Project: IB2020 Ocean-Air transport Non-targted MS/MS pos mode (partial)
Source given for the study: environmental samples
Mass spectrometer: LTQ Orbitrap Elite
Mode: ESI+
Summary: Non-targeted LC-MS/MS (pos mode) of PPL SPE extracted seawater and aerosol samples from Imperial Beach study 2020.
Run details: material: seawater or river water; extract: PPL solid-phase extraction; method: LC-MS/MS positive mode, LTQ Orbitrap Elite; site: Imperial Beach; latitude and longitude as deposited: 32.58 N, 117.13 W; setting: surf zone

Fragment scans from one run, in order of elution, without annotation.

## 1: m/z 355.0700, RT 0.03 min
73.0465 <0.073>
91.0570 <1.000>
114.0730 <0.101>
115.9339 <0.038>
167.0734 <0.040>
268.9777 <0.339>
284.9882 <0.037>
285.0092 <0.891>
285.7257 <0.039>
286.9875 <0.148>
289.6903 <0.038>
303.0196 <0.444>
318.1193 <0.038>
355.0688 <0.866>

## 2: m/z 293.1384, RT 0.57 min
80.9473 <0.042>
90.9762 <0.107>
164.9200 <1.000>
166.9149 <0.112>
224.8753 <0.201>
234.9608 <0.033>
266.9447 <0.097>
293.1364 <0.305>

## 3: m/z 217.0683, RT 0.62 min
163.9855 <0.007>
181.9958 <0.007>
193.9965 <0.014>
199.1078 <0.006>
212.0070 <0.021>
217.0679 <1.000>

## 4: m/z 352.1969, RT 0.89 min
60.0804 <0.022>
85.0281 <0.022>
88.0753 <0.031>
115.0385 <0.033>
118.0859 <0.035>
132.1017 <0.043>
142.0861 <0.021>
174.1121 <0.222>
188.1277 <0.029>
216.0974 <0.021>
320.1733 <0.025>
334.0993 <0.034>
334.1860 <0.057>
352.1997 <1.000>

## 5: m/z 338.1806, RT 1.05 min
74.0595 <0.084>
98.0595 <0.078>
118.0857 <0.325>
130.0853 <0.071>
142.0859 <0.105>
144.1012 <0.137>
160.0963 <1.000>
174.1120 <0.137>
204.1224 <0.069>
288.1432 <0.154>
306.1538 <0.632>
320.0722 <0.094>
320.1196 <0.074>
320.1703 <0.346>

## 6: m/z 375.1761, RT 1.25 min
125.8754 <0.009>
236.0940 <0.008>
244.1051 <0.037>
285.1162 <0.014>
310.1150 <0.014>
316.1265 <0.049>
329.1114 <0.023>
331.1501 <0.177>
342.1422 <0.046>
357.0688 <0.017>
357.1093 <0.051>
357.1336 <0.011>
360.1518 <0.061>
375.1776 <1.000>

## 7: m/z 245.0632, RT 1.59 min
126.0122 <0.005>
140.1071 <0.007>
146.0816 <0.007>
170.0815 <0.006>
171.0807 <0.006>
187.0574 <0.019>
199.0736 <0.010>
199.1124 <0.008>
217.1007 <0.011>
227.1459 <0.005>
245.0622 <1.000>

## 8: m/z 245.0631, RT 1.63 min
126.0115 <0.009>
146.0816 <0.007>
187.0571 <0.020>
199.0739 <0.010>
199.1119 <0.008>
203.1068 <0.006>
217.0863 <0.007>
227.1445 <0.007>
245.0627 <1.000>

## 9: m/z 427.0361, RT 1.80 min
213.0873 <0.034>
241.1181 <0.044>
244.0798 <0.046>
257.0774 <0.034>
269.1124 <0.746>
271.1281 <0.295>
285.1067 <0.054>
299.1234 <0.120>
300.1300 <0.068>
363.1150 <0.040>
391.1154 <0.048>
409.1196 <0.070>
409.1605 <0.029>
427.0347 <1.000>

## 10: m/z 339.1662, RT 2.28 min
226.0818 <0.718>
267.1817 <0.126>
275.1019 <0.152>
277.1668 <0.279>
279.0972 <0.127>
293.1139 <0.270>
293.1507 <0.137>
303.0983 <0.145>
303.1342 <0.207>
307.1285 <0.267>
321.1082 <0.723>
321.1461 <1.000>
322.0917 <0.124>
322.1284 <0.152>

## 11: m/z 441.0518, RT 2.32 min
226.0708 <0.040>
227.1026 <0.035>
241.1185 <0.032>
258.0967 <0.038>
267.1344 <0.032>
271.0915 <0.044>
283.1283 <0.770>
285.1440 <0.349>
297.1429 <0.042>
299.1226 <0.066>
313.1389 <0.129>
314.1462 <0.051>
423.1388 <0.039>
441.0509 <1.000>

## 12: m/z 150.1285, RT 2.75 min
91.0538 <0.562>
119.0851 <0.817>
150.1273 <1.000>

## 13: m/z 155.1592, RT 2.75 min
91.0539 <0.164>
92.0601 <0.291>
121.0977 <0.747>
155.1588 <1.000>

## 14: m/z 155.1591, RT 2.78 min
91.0538 <0.158>
92.0601 <0.256>
121.0977 <0.712>
155.1587 <1.000>

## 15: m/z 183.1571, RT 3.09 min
165.1461 <1.000>
183.1570 <0.084>

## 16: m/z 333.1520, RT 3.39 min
333.1512 <1.000>

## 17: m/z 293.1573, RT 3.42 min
105.0332 <0.034>
171.1205 <0.831>
172.1239 <0.060>
262.1069 <0.027>
275.1467 <0.053>
293.1568 <1.000>

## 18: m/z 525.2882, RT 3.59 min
136.0760 <0.200>
163.0747 <0.140>
167.0692 <0.180>
216.1166 <0.132>
218.1742 <0.866>
276.2161 <1.000>
312.1758 <0.124>
334.2584 <0.710>
421.7107 <0.132>
427.1973 <0.132>
445.2010 <0.238>
461.1494 <0.143>
463.1508 <0.128>
507.1471 <0.513>

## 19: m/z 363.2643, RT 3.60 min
332.1122 <0.008>
346.1269 <0.009>
346.1644 <0.005>
363.2632 <1.000>

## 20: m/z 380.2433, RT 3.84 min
302.1047 <0.008>
316.1224 <0.009>
316.1555 <0.008>
320.1099 <0.017>
334.1304 <0.019>
334.1651 <0.014>
344.1494 <0.013>
347.1610 <0.022>
348.1675 <0.015>
362.1224 <0.026>
362.1604 <0.043>
362.1953 <0.012>
362.2334 <0.012>
380.2426 <1.000>

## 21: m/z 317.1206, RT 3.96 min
317.1209 <1.000>
317.1541 <0.175>

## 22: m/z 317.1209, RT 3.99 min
317.1196 <1.000>
317.1544 <0.308>

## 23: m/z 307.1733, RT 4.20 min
185.1363 <1.000>
186.1397 <0.081>
307.1731 <0.721>

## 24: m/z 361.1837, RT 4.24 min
84.0805 <0.007>
301.1179 <0.007>
316.1563 <0.006>
343.1226 <0.006>
344.1514 <0.010>
361.1828 <1.000>

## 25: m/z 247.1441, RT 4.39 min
147.0549 <0.061>
174.0909 <0.045>
174.1271 <0.032>
187.1110 <0.034>
200.0939 <0.026>
202.1222 <0.867>
204.1375 <0.038>
212.1065 <0.093>
215.0813 <0.044>
218.1042 <0.040>
229.0971 <0.030>
229.1365 <0.046>
230.1170 <0.440>
247.1451 <1.000>

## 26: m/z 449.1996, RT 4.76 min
387.1375 <0.005>
449.1951 <1.000>

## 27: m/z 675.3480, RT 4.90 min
176.1065 <0.261>
177.1101 <0.040>
206.1170 <0.032>
216.1013 <0.010>
234.1117 <0.029>
601.3462 <0.251>
602.3495 <0.140>
603.3545 <0.019>
675.3463 <1.000>

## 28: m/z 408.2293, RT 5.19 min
390.2195 <0.275>
408.2279 <1.000>

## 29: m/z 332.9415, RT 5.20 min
273.1143 <0.038>
287.1264 <0.038>
287.1613 <0.046>
289.8991 <0.033>
291.1344 <0.047>
301.1155 <0.043>
301.8989 <1.000>
315.1295 <0.049>
315.1569 <0.049>

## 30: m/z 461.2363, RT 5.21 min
53.0538 <0.287>
62.0947 <0.244>
112.8682 <0.288>
120.8568 <0.274>
167.1963 <0.243>
179.0019 <0.316>
235.0386 <0.251>
253.1237 <0.261>
265.0513 <0.305>
399.1793 <0.506>
417.1903 <0.678>
429.1606 <0.544>
436.7486 <0.259>
443.1683 <1.000>

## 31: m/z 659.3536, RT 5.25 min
117.0539 <0.009>
176.1065 <0.232>
177.1108 <0.031>
206.1170 <0.033>
234.1119 <0.041>
585.3515 <0.225>
586.3547 <0.099>
587.3542 <0.012>
659.3520 <1.000>

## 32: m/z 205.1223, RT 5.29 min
131.0851 <0.022>
135.0798 <0.013>
145.0645 <0.021>
145.1007 <0.047>
149.0598 <0.013>
159.0802 <0.029>
159.1164 <0.048>
163.0750 <0.028>
163.1110 <0.042>
177.0903 <0.045>
177.1269 <0.030>
187.0748 <0.018>
187.1111 <0.050>
205.1199 <1.000>

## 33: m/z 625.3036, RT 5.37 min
70.0910 <0.067>
104.8620 <0.077>
107.0856 <0.123>
134.0865 <0.064>
190.1064 <0.073>
223.0752 <0.076>
225.0762 <0.062>
294.8068 <0.061>
364.0354 <0.072>
468.2466 <0.403>
500.2187 <0.082>
563.2185 <0.070>
593.3282 <0.075>
625.2975 <1.000>

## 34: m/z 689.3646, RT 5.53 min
176.1065 <0.385>
177.1129 <0.036>
184.0729 <0.024>
206.1167 <0.048>
234.1115 <0.033>
601.3462 <0.360>
602.3499 <0.065>
689.3625 <1.000>

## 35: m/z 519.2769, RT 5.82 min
519.2762 <1.000>

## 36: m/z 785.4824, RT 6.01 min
89.0170 <0.053>
116.8428 <0.068>
125.0327 <0.056>
184.0721 <0.146>
195.9401 <0.061>
215.1075 <0.065>
223.2430 <0.057>
239.9784 <0.072>
245.7475 <0.062>
437.5005 <0.061>
688.6185 <0.060>
778.0174 <0.066>
785.4858 <1.000>

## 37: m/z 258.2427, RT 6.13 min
257.0377 <0.007>
258.0419 <0.044>
258.1033 <0.025>
258.2422 <1.000>
258.2776 <0.126>

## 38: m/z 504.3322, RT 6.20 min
110.0961 <0.644>
184.0731 <0.045>
236.1275 <0.033>
324.2516 <0.041>
430.3298 <0.117>
450.1974 <0.038>
468.2104 <0.038>
472.1560 <0.036>
476.3307 <0.047>
486.1772 <0.041>
486.3201 <0.473>
504.3335 <1.000>

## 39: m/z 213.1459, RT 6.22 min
157.1009 <0.008>
171.1163 <0.007>
185.0952 <0.013>
185.1319 <0.008>
213.1454 <1.000>

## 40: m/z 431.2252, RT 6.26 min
311.1257 <0.011>
339.1584 <0.010>
349.1780 <0.009>
353.1729 <0.013>
367.1521 <0.010>
367.1887 <0.015>
371.1494 <0.013>
371.1837 <0.010>
385.1578 <0.013>
385.2040 <0.018>
387.1755 <0.015>
413.1486 <0.018>
413.1979 <0.022>
431.2204 <1.000>

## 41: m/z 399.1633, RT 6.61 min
151.0752 <0.147>
189.1272 <0.065>
195.0627 <0.070>
207.1380 <0.106>
209.0781 <0.368>
213.0731 <0.356>
295.1147 <0.634>
299.1097 <0.245>
325.1447 <0.036>
339.1599 <0.037>
353.1741 <0.045>
381.1684 <0.052>
381.2069 <0.060>
399.1664 <1.000>

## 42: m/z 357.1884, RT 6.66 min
298.1040 <0.491>
298.1455 <0.586>
326.1398 <0.811>
340.1550 <1.000>
340.1929 <0.663>

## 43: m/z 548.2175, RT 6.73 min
109.1014 <0.050>
122.0960 <0.363>
135.0796 <0.033>
164.1068 <0.048>
182.1171 <1.000>
184.0732 <0.109>
200.1277 <0.046>
210.1487 <0.139>
292.8774 <0.035>
338.1441 <0.033>
450.3174 <0.048>
488.1892 <0.051>
530.1921 <0.034>
534.0432 <0.033>

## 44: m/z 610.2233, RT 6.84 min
184.0727 <0.104>
236.1485 <0.070>
464.2991 <0.275>
482.3097 <1.000>
483.3126 <0.094>

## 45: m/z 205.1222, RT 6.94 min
119.0855 <0.015>
121.1006 <0.017>
131.0851 <0.016>
145.0643 <0.023>
145.1009 <0.063>
149.0593 <0.049>
159.1165 <0.044>
163.0750 <0.024>
163.1113 <0.057>
177.0909 <0.035>
177.1271 <0.031>
187.0753 <0.019>
187.1116 <0.040>
205.1202 <1.000>

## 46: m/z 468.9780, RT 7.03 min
169.0129 <0.057>
174.0673 <0.118>
175.0749 <0.050>
176.0784 <0.005>
186.0156 <0.019>
300.9713 <0.010>
324.0618 <0.006>
326.9507 <0.012>
327.0488 <0.005>
342.0724 <0.012>
468.9770 <1.000>

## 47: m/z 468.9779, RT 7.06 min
169.0128 <0.052>
174.0671 <0.114>
175.0749 <0.048>
186.0154 <0.018>
300.9715 <0.010>
324.0616 <0.005>
326.9504 <0.010>
342.0726 <0.011>
468.9767 <1.000>

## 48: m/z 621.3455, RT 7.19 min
104.1068 <0.024>
121.1010 <0.016>
159.0805 <0.021>
183.1164 <0.015>
184.0737 <0.023>
189.0890 <0.014>
225.1275 <0.013>
236.0940 <0.022>
383.0123 <0.015>
429.1282 <0.015>
480.2079 <0.014>
531.3840 <0.013>
539.3584 <0.016>
621.3450 <1.000>

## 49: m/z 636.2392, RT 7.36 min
104.1065 <0.048>
184.0728 <0.184>
236.1485 <0.058>
490.3150 <0.275>
508.3253 <1.000>
636.2319 <0.040>

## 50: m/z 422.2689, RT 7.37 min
273.1837 <0.023>
286.0262 <0.347>
318.0524 <0.155>
346.0826 <0.016>
348.1423 <0.011>
354.2435 <0.016>
362.1589 <0.061>
370.1528 <0.012>
376.0587 <0.039>
386.2704 <0.015>
390.1559 <0.014>
390.2234 <0.013>
404.1427 <0.012>
422.2685 <1.000>

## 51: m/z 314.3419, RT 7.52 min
158.1909 <0.005>
296.1711 <0.007>
314.3420 <1.000>

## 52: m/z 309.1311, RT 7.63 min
115.0391 <0.023>
161.0954 <0.016>
231.1369 <0.019>
249.1270 <0.018>
249.1477 <0.020>
267.1373 <0.016>
271.2444 <0.020>
273.1845 <0.016>
277.1060 <0.020>
277.1428 <0.021>
281.1168 <0.020>
281.1523 <0.027>
291.1957 <0.017>
309.1280 <1.000>

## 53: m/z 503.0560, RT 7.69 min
121.1010 <0.594>
123.0800 <0.533>
131.0847 <0.474>
133.1005 <0.475>
151.0747 <0.469>
159.1160 <0.475>
203.1059 <0.477>
203.1429 <0.427>
358.1402 <0.701>
375.1757 <0.418>
375.2139 <1.000>
443.2006 <0.507>
459.2324 <0.647>
467.1943 <0.609>

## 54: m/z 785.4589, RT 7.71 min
184.0725 <0.078>
671.3958 <0.036>
672.4006 <0.020>
689.4139 <0.083>
690.4194 <0.042>
707.4255 <0.205>
708.4269 <0.137>
725.4346 <0.575>
726.4377 <0.422>
749.4218 <0.020>
750.4235 <0.021>
767.4434 <0.096>
768.4469 <0.073>
785.4557 <1.000>

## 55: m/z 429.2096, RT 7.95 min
72.0806 <0.006>
208.2058 <0.007>
213.0729 <0.018>
257.0621 <0.019>
276.2678 <0.017>
327.1036 <0.013>
385.1463 <0.008>
411.2234 <0.007>
429.2075 <1.000>

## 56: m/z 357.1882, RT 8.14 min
229.1197 <0.143>
269.1529 <0.064>
279.1394 <0.060>
283.1338 <0.080>
283.1683 <0.069>
297.1491 <0.148>
297.1848 <0.111>
311.1641 <0.097>
311.2004 <0.091>
325.1437 <0.073>
325.1801 <0.061>
339.1583 <0.102>
339.1929 <1.000>
339.2310 <0.063>

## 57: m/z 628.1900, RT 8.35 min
236.1487 <0.032>
370.2218 <0.043>
464.2994 <1.000>
465.3032 <0.136>
466.3150 <0.271>
467.3191 <0.036>
500.2754 <0.047>
628.1866 <0.054>

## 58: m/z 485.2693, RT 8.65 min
139.0150 <0.237>
201.0339 <0.036>
213.0517 <0.089>
285.2415 <1.000>
286.2448 <0.250>
405.2388 <0.046>
485.2743 <0.086>

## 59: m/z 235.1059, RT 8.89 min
111.0533 <0.175>
151.0387 <0.476>
152.0419 <0.018>
235.1057 <1.000>

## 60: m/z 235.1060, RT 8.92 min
111.0533 <0.161>
151.0388 <0.453>
235.1059 <1.000>

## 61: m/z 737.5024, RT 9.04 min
184.0729 <0.028>
610.3463 <0.005>
737.5004 <1.000>

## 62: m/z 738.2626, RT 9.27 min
104.1064 <0.030>
132.1013 <0.063>
184.0727 <0.051>
400.2317 <0.058>
440.2631 <0.038>
480.2936 <0.041>
574.3719 <1.000>
575.3755 <0.104>
576.3871 <0.306>
577.3916 <0.032>
610.3491 <0.039>
738.2572 <0.039>

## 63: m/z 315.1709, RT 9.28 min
114.9610 <0.043>
153.1021 <0.043>
154.1082 <0.518>
155.1118 <0.038>
170.0854 <0.934>
171.0890 <0.073>
186.1647 <0.042>
315.1706 <1.000>

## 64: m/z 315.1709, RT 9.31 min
114.9610 <0.026>
153.1020 <0.029>
154.1082 <0.350>
170.0854 <0.660>
171.0889 <0.022>
186.1646 <0.033>
315.1705 <1.000>

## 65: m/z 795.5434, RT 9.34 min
104.1066 <0.012>
184.0728 <0.027>
209.1443 <0.007>
795.5411 <1.000>

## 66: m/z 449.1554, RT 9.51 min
383.0954 <0.049>
403.1221 <0.209>
408.1266 <0.127>
421.1334 <0.697>
426.1387 <1.000>
444.1495 <0.571>
449.1519 <0.128>

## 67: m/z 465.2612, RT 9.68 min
95.0853 <0.089>
109.1008 <0.122>
121.1014 <0.087>
123.0805 <0.080>
135.1161 <0.089>
149.0961 <0.098>
189.1279 <0.094>
225.1266 <0.080>
323.1828 <0.095>
385.2900 <0.168>
427.3012 <0.089>
447.2473 <0.083>
455.9958 <0.111>
465.2578 <1.000>

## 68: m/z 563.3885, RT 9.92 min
133.1009 <1.000>
145.1008 <0.120>
157.1009 <0.271>
165.0907 <0.156>
171.1165 <0.191>
173.1322 <0.447>
183.1165 <0.164>
199.1481 <0.129>
203.1427 <0.163>
209.1321 <0.380>
221.1544 <0.314>
263.1792 <0.141>
471.3250 <0.273>
563.3906 <0.670>

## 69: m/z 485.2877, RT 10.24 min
95.0855 <0.790>
109.0652 <0.790>
109.1013 <0.740>
121.1017 <0.749>
123.0812 <0.714>
133.1009 <0.793>
147.1174 <0.955>
161.0962 <0.693>
177.1283 <0.675>
219.1759 <0.943>
231.1387 <0.866>
233.1553 <0.693>
259.1695 <0.956>
369.2049 <1.000>

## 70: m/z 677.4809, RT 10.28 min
133.0995 <0.010>
163.1110 <0.006>
165.0895 <0.008>
183.9339 <0.007>
184.0728 <0.101>
185.0756 <0.010>
247.1689 <0.006>
281.8862 <0.006>
321.8877 <0.006>
326.9229 <0.006>
551.2723 <0.006>
632.7628 <0.006>
635.6528 <0.005>
677.4786 <1.000>

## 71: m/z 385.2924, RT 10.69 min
384.1370 <0.028>
384.2787 <0.006>
384.3187 <0.016>
385.1442 <0.236>
385.2914 <1.000>

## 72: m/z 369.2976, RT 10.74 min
324.3249 <0.011>
369.2965 <1.000>

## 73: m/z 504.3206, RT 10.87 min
52.0356 <0.156>
79.0534 <0.137>
85.9933 <0.149>
152.8511 <0.155>
172.9192 <0.144>
176.1068 <0.159>
187.8648 <0.148>
214.9430 <0.166>
231.0939 <0.167>
316.1265 <0.152>
329.2807 <0.156>
415.7669 <0.153>
504.3173 <1.000>

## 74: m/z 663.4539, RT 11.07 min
67.0492 <0.081>
79.0415 <0.075>
184.9125 <0.079>
191.8013 <0.078>
227.7438 <0.073>
235.8119 <0.077>
261.0199 <0.084>
359.3573 <0.074>
400.3653 <0.078>
495.2610 <0.180>
514.6893 <0.080>
550.9786 <0.081>
625.8655 <0.076>
663.4624 <1.000>

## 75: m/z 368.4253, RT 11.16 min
367.0986 <0.020>
368.1077 <0.248>
368.4242 <1.000>

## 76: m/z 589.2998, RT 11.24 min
137.0593 <0.011>
277.1801 <0.006>
469.3481 <0.031>
509.3332 <0.008>
589.2976 <1.000>

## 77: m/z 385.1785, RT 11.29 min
383.9986 <0.008>
384.1339 <0.049>
384.3283 <0.009>
385.1383 <0.839>
385.1821 <1.000>
385.2908 <0.410>

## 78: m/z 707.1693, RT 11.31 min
83.9239 <0.155>
92.8936 <0.145>
93.9814 <0.136>
133.1685 <0.150>
197.0790 <0.137>
205.1749 <0.136>
212.8956 <0.148>
218.8575 <0.127>
292.3369 <0.138>
423.1994 <0.304>
494.2426 <0.139>
519.3618 <0.485>
533.3760 <0.230>
707.1738 <1.000>

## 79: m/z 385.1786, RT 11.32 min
384.0006 <0.007>
384.1350 <0.020>
384.3262 <0.006>
385.1418 <0.262>
385.1785 <1.000>
385.2911 <0.236>

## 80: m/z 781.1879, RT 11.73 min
75.9247 <0.019>
93.9368 <0.018>
108.8943 <0.018>
171.9275 <0.020>
180.0089 <0.022>
183.9228 <0.020>
207.2485 <0.022>
222.1627 <0.022>
226.0369 <0.023>
363.6714 <0.018>
614.3782 <0.021>
689.9696 <0.023>
781.1846 <1.000>

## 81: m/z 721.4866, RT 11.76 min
285.2421 <0.063>
309.2426 <0.045>
347.2899 <0.060>
397.2735 <1.000>
467.2608 <0.244>
469.2758 <0.515>
493.2766 <0.275>
495.2870 <0.076>
721.4840 <0.768>

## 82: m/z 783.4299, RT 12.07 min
270.9855 <0.103>
273.1798 <0.096>
329.0266 <0.034>
555.2192 <1.000>
556.2239 <0.032>
783.4268 <0.535>

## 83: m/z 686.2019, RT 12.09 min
91.0570 <0.480>
167.0552 <0.325>
225.0426 <0.287>
239.0946 <0.493>
240.0950 <0.129>
241.0918 <0.179>
299.0614 <0.224>
355.0694 <0.323>
356.0686 <0.173>
357.0677 <0.321>
359.0278 <0.957>
360.0286 <0.562>
361.0258 <1.000>
431.0857 <0.172>

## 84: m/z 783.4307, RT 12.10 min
270.9850 <0.104>
273.1796 <0.095>
329.0264 <0.049>
555.2189 <1.000>
556.2236 <0.059>
783.4268 <0.508>

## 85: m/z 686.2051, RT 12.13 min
91.0568 <0.376>
167.0551 <0.234>
223.0630 <0.621>
225.0423 <0.345>
239.0947 <0.289>
268.9780 <0.152>
285.0075 <0.214>
299.0605 <0.966>
355.0690 <1.000>
357.0672 <0.191>
359.0268 <0.736>
360.0285 <0.293>
361.0244 <0.485>
373.0784 <0.198>

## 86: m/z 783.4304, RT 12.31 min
270.9844 <0.105>
273.1798 <0.095>
329.0261 <0.051>
555.2190 <1.000>
783.4261 <0.570>

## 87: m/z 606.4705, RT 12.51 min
334.2345 <0.102>
348.2497 <0.542>
606.4706 <1.000>

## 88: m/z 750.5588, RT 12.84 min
71.0857 <0.045>
327.0769 <0.205>
453.2177 <0.752>
579.3580 <1.000>
586.4417 <0.051>
705.4982 <0.587>

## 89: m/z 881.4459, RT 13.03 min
81.0476 <0.058>
140.1760 <0.041>
270.9853 <0.290>
321.1776 <0.145>
323.1956 <0.163>
329.0280 <0.164>
414.6521 <0.041>
501.2775 <0.063>
603.2193 <1.000>
605.2350 <0.816>
679.6644 <0.044>
833.5189 <0.040>
856.7618 <0.041>
881.4415 <0.645>

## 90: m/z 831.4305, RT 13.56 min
270.9853 <0.149>
273.1808 <0.062>
321.1798 <0.096>
329.0267 <0.101>
555.2193 <1.000>
603.2187 <0.644>
831.4273 <0.748>

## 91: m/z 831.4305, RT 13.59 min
270.9849 <0.212>
273.1794 <0.081>
288.9965 <0.048>
321.1788 <0.116>
329.0271 <0.119>
555.2192 <1.000>
556.2245 <0.098>
603.2192 <0.611>
604.2223 <0.054>
831.4273 <0.870>

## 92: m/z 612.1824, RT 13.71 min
91.0569 <0.436>
167.0550 <0.289>
239.0944 <0.488>
240.0953 <0.162>
241.0914 <0.254>
285.0092 <0.227>
299.0609 <0.369>
300.0619 <0.180>
301.0584 <0.334>
355.0693 <0.585>
356.0699 <0.396>
357.0669 <1.000>
375.0772 <0.167>
420.9921 <0.173>

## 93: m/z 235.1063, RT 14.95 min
111.0532 <0.156>
131.9742 <0.018>
147.0801 <0.020>
151.0386 <0.476>
161.0958 <0.025>
175.0756 <0.024>
175.1117 <0.027>
179.1063 <0.086>
189.0910 <0.018>
189.1271 <0.031>
211.9278 <0.023>
217.0860 <0.027>
217.1222 <0.029>
235.1062 <1.000>

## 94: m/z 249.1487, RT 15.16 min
124.0952 <0.071>
147.0806 <0.067>
174.8864 <0.073>
175.1116 <0.070>
185.0972 <0.069>
189.0902 <0.113>
189.1265 <0.118>
203.1055 <0.203>
203.1425 <0.103>
231.0640 <0.078>
231.1001 <0.150>
231.1371 <0.151>
231.1725 <0.109>
249.1457 <1.000>
